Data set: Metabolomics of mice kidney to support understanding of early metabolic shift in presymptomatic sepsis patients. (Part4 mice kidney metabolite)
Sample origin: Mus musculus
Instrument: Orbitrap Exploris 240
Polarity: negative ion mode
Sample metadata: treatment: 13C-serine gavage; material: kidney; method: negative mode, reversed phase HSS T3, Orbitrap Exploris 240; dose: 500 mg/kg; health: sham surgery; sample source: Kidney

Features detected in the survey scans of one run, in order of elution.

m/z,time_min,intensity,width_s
605.756,14.86,3.9e4,3
349.866,14.87,3.7e4,7
561.865,14.91,3.0e5,3
350.858,14.91,2.9e5,3
312.836,14.91,2.7e5,3
229.862,14.91,2.5e5,3
158.939,14.91,2.5e5,3
297.864,14.91,2.3e5,2
660.709,14.91,2.2e5,3
259.872,14.91,2.1e5,3
527.808,14.91,2.1e5,3
262.858,14.91,2.0e5,4
102.932,14.91,2.0e5,3
500.785,14.91,2.0e5,3
225.799,14.91,1.9e5,3
142.929,14.91,1.8e5,3
132.923,14.91,1.7e5,3
114.949,14.91,1.7e5,3
498.785,14.91,1.6e5,3
406.862,14.91,1.4e5,3
202.929,14.91,1.3e5,4
227.796,14.91,1.2e5,3
597.790,14.91,9.8e4,3
583.810,14.91,9.0e4,5
336.879,14.91,7.6e4,6
629.852,14.91,5.9e4,5
552.793,14.91,5.9e4,5
147.935,14.91,5.5e4,14
306.924,14.91,5.0e4,8
383.189,14.91,4.8e4,4
